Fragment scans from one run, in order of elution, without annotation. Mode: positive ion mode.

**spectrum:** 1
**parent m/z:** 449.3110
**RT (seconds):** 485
m/z abundance
362.265 2
447.312 3
449.311 100
//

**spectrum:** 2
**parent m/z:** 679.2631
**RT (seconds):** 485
m/z abundance
337.112 51
338.116 10
365.143 100
366.146 23
677.494 77
//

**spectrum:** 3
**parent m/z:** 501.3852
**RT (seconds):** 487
m/z abundance
121.068 1
499.373 1
501.385 100
//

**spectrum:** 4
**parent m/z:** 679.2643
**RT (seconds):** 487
m/z abundance
337.112 49
338.114 9
365.143 100
366.146 23
677.494 66
//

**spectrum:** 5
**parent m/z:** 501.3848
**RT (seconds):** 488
m/z abundance
149.064 1
261.117 1
433.199 1
442.223 1
498.291 1
499.373 3
501.385 100
//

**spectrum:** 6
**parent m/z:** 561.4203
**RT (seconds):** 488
m/z abundance
99.079 6
108.088 6
117.094 7
157.129 5
261.117 6
261.151 5
325.201 4
558.420 7
559.391 100
559.422 78
//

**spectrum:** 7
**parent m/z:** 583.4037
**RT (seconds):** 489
m/z abundance
89.062 3
117.095 2
133.088 3
189.119 1
227.135 1
267.168 1
331.215 1
337.108 2
483.374 1
505.342 1
558.026 1
567.452 1
580.394 4
580.897 1
581.303 2
581.410 2
583.403 100
//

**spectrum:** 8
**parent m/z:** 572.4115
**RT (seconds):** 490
m/z abundance
117.093 29
133.092 10
135.122 9
175.138 22
255.163 9
261.114 58
313.207 16
331.217 14
337.111 100
338.111 18
365.148 29
389.256 28
390.259 18
447.307 26
448.310 10
505.344 23
563.395 15
564.388 9
569.312 11
569.411 65
570.417 24
//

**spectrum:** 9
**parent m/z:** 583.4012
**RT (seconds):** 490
m/z abundance
89.064 1
117.094 1
133.093 2
267.158 2
389.258 1
483.377 3
484.382 1
558.008 1
580.385 3
580.893 2
581.295 1
581.378 4
583.403 100
//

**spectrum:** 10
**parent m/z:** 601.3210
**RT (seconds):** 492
m/z abundance
177.034 2
179.072 8
259.040 14
315.103 32
316.106 4
365.144 3
427.193 2
443.190 3
445.207 2
471.186 8
472.187 2
489.194 1
499.252 9
500.257 3
501.264 4
527.248 14
528.249 4
545.259 16
546.263 4
599.422 4
601.321 100
//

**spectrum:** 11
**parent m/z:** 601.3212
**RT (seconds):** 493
m/z abundance
177.034 3
179.072 14
259.039 16
315.103 42
316.106 5
427.191 2
443.190 4
445.205 2
471.183 11
472.186 2
499.253 11
500.255 3
501.268 5
527.246 17
528.252 4
545.258 18
546.261 4
599.426 2
601.322 100
//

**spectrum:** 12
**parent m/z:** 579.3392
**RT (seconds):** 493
m/z abundance
152.998 5
162.983 7
180.994 41
199.005 9
216.996 8
219.011 8
235.006 34
237.059 9
244.990 21
263.001 100
264.005 9
291.069 5
319.064 16
375.126 5
449.202 6
//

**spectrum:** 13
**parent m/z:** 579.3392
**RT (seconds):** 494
m/z abundance
152.998 8
162.983 9
180.994 51
199.005 9
216.995 9
219.010 9
235.005 44
237.058 10
244.990 23
263.000 100
264.004 9
291.069 4
319.065 15
375.129 5
393.138 5
449.202 7
//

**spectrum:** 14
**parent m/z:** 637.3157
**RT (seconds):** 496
m/z abundance
147.121 6
325.204 6
337.030 21
337.113 6
393.093 33
394.097 5
469.124 5
525.189 25
526.195 9
581.253 100
582.253 31
583.258 7
637.317 37
//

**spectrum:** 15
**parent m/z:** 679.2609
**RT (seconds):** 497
m/z abundance
337.111 43
338.116 10
365.142 100
366.148 21
581.249 12
637.317 8
//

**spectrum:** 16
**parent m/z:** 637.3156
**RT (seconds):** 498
m/z abundance
147.122 5
239.052 5
325.203 15
337.030 20
337.113 12
393.093 41
394.101 6
469.126 5
525.188 34
526.192 9
581.254 100
582.256 30
583.262 6
635.423 5
637.314 34
//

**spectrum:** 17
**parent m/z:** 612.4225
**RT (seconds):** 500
m/z abundance
89.064 2
133.092 2
149.066 1
175.141 1
237.066 2
269.142 3
275.034 2
283.269 5
284.271 2
315.105 2
317.176 4
389.191 1
531.218 1
561.255 1
609.343 1
609.409 5
609.914 4
610.418 4
610.487 1
612.422 100
//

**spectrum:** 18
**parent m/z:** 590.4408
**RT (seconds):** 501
m/z abundance
108.087 5
115.079 5
117.092 6
397.228 5
587.344 6
587.423 100
588.426 50
//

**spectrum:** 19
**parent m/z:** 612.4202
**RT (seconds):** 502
m/z abundance
117.096 1
133.091 1
179.069 1
209.060 1
265.125 1
269.142 4
283.266 2
315.099 3
317.177 2
337.112 1
389.181 1
389.257 1
505.353 1
543.244 1
561.244 1
609.343 3
609.422 4
609.923 2
610.345 1
610.412 1
612.421 100
//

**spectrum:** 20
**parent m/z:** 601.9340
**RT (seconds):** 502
m/z abundance
117.095 32
157.128 8
175.136 26
179.073 20
259.038 43
313.204 15
315.102 100
316.106 25
365.141 37
371.251 7
389.259 17
427.190 9
443.188 16
447.300 26
448.306 10
471.181 21
472.189 8
499.252 38
501.267 12
505.344 29
506.349 8
527.246 28
528.252 13
545.256 55
545.370 7
546.254 13
563.388 17
599.413 19
//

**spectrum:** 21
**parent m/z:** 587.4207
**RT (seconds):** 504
m/z abundance
99.085 3
108.090 3
115.080 3
117.090 4
137.111 3
175.136 4
261.130 3
397.229 4
558.023 5
584.422 4
585.442 29
585.894 3
587.423 100
//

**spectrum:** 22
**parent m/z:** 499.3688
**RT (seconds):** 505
m/z abundance
443.331 2
455.348 2
497.282 3
497.385 7
499.369 100
//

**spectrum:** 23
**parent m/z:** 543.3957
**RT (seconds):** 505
m/z abundance
217.111 5
337.113 11
540.401 5
541.368 9
541.415 20
543.395 100
//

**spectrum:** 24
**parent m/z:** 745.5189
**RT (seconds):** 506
m/z abundance
184.080 1
309.283 1
743.507 2
745.518 100
//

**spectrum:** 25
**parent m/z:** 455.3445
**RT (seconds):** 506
m/z abundance
119.090 5
133.973 5
137.136 7
149.064 8
174.000 6
295.258 5
435.328 11
437.346 15
438.350 10
453.305 6
453.343 17
455.342 100
//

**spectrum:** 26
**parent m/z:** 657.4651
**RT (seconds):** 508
m/z abundance
309.287 1
310.292 1
338.114 1
339.114 1
611.409 1
654.388 1
655.452 2
657.465 100
//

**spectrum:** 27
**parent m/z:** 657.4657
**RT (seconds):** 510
m/z abundance
221.149 2
337.128 2
338.107 1
339.114 2
611.427 1
654.448 2
655.425 4
655.450 5
657.464 100
//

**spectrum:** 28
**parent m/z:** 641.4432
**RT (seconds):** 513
m/z abundance
117.094 1
233.092 1
305.161 2
325.206 7
326.210 1
337.112 7
338.113 1
371.244 1
638.370 1
638.436 2
638.918 1
639.440 2
639.902 1
641.443 100
//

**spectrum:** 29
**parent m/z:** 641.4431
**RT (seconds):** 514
m/z abundance
117.097 1
175.140 1
233.177 1
305.160 3
325.205 4
326.207 1
331.212 1
337.111 3
338.116 1
371.240 1
389.258 1
447.300 1
505.347 1
621.428 1
638.419 1
638.916 2
639.363 2
639.420 1
639.883 1
641.443 100
//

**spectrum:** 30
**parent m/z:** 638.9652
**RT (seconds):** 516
m/z abundance
117.095 18
305.165 22
325.205 100
326.209 17
337.111 79
389.258 19
447.297 24
505.346 20
563.380 12
635.423 15
637.409 20
//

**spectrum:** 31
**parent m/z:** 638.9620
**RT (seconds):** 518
m/z abundance
117.095 29
157.105 12
175.136 12
199.140 11
305.160 15
325.204 100
337.112 35
338.107 12
389.256 16
447.296 16
505.341 12
561.375 11
563.386 9
621.424 15
637.429 20
//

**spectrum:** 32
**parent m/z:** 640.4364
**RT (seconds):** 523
m/z abundance
115.077 3
177.117 3
305.164 10
325.204 16
337.110 11
387.247 2
637.409 7
638.428 5
640.435 100
//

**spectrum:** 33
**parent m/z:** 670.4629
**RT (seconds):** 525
m/z abundance
117.093 1
325.207 2
337.113 1
365.147 2
366.149 2
447.302 2
667.410 4
667.511 4
668.416 3
668.524 2
668.958 1
670.463 100
//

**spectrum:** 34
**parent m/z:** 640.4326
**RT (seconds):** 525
m/z abundance
305.165 9
325.202 20
326.209 6
337.107 21
637.414 6
637.452 6
638.420 6
640.434 100
//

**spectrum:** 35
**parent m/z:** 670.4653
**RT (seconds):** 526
m/z abundance
117.095 2
175.134 1
233.180 1
325.202 1
337.114 1
365.146 2
389.262 1
447.298 1
505.343 1
563.387 1
667.421 3
667.474 3
667.513 2
668.450 1
668.521 1
670.464 100
//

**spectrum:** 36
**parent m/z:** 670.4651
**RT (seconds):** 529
m/z abundance
175.137 1
313.203 1
325.203 1
365.139 1
389.255 1
407.211 1
447.301 1
505.345 1
563.386 1
564.393 1
621.412 1
621.436 1
667.443 1
667.521 1
668.414 1
668.469 1
670.464 100
//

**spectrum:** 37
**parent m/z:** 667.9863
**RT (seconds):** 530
m/z abundance
117.093 65
175.139 56
186.128 30
325.206 74
337.108 31
365.141 100
366.148 33
389.259 73
407.211 29
447.302 66
448.303 33
505.347 48
563.388 30
621.436 32
664.464 52
665.460 69
665.502 80
//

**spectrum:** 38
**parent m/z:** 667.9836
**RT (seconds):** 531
m/z abundance
115.077 48
117.093 61
157.108 52
325.203 77
326.205 38
331.207 36
337.108 47
365.147 65
366.143 35
389.257 60
407.208 56
505.340 44
563.383 41
664.473 56
665.501 100
666.429 43
//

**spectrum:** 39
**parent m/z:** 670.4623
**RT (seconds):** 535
m/z abundance
115.078 2
197.012 2
325.191 1
365.141 5
389.259 1
447.297 2
459.327 2
460.353 2
666.956 1
667.425 3
667.750 1
667.924 2
668.414 3
668.466 2
668.512 2
670.461 100
//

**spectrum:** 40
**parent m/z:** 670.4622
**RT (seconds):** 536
m/z abundance
143.108 3
185.119 3
197.013 4
325.204 7
326.205 3
337.106 4
365.143 10
563.389 3
667.411 14
667.940 3
668.427 8
668.528 3
668.949 4
670.462 100
//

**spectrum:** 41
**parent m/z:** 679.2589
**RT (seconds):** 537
m/z abundance
337.109 42
338.113 10
365.141 100
366.145 23
367.146 4
//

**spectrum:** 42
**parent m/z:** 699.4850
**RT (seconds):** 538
m/z abundance
117.090 1
175.136 2
233.176 1
337.107 2
389.256 1
447.303 1
563.384 1
621.436 1
679.469 1
696.465 2
697.479 1
699.484 100
//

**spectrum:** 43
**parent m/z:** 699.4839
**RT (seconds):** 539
m/z abundance
117.094 1
157.123 1
175.136 1
186.128 1
233.178 1
313.201 1
337.113 1
349.191 1
365.135 1
389.260 1
447.298 2
459.325 1
505.341 1
564.404 1
621.417 1
679.471 1
696.470 1
697.491 1
699.483 100
//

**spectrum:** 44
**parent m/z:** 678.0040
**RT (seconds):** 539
m/z abundance
108.087 4
117.092 7
175.135 4
337.109 46
338.111 8
365.142 100
366.144 21
//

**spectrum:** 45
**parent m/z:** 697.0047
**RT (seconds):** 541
m/z abundance
99.085 36
117.092 31
157.107 70
175.137 74
233.178 54
255.164 31
313.201 30
331.212 45
337.111 39
389.253 100
447.301 54
505.335 70
506.339 31
563.377 84
621.425 53
679.473 48
680.472 34
693.460 29
694.428 28
695.487 55
//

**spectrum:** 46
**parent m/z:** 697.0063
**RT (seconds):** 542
m/z abundance
115.078 32
117.094 78
157.108 42
175.136 56
186.126 30
233.178 37
331.209 29
337.106 37
355.300 35
384.332 100
389.257 52
401.359 56
447.297 55
505.337 57
563.377 35
621.417 44
665.611 34
679.478 44
693.452 40
//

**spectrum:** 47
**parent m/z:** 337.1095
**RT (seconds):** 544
m/z abundance
256.265 5
298.314 11
335.168 3
337.109 100
//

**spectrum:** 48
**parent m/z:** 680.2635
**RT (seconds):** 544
m/z abundance
108.088 4
337.109 49
338.113 9
365.140 100
366.145 23
677.446 6
677.952 4
//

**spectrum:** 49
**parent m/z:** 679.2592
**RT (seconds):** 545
m/z abundance
337.109 45
338.111 10
365.140 100
366.144 23
381.388 6
645.635 9
677.449 8
//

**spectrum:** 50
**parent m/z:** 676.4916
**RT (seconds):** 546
m/z abundance
115.078 4
117.092 4
337.108 48
338.113 5
365.141 100
366.144 16
//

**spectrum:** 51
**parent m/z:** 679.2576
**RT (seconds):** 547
m/z abundance
337.109 43
338.114 9
365.141 100
366.144 22
381.390 13
645.637 12
677.453 6
//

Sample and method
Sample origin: Homo sapiens
Mass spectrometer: maXis
Study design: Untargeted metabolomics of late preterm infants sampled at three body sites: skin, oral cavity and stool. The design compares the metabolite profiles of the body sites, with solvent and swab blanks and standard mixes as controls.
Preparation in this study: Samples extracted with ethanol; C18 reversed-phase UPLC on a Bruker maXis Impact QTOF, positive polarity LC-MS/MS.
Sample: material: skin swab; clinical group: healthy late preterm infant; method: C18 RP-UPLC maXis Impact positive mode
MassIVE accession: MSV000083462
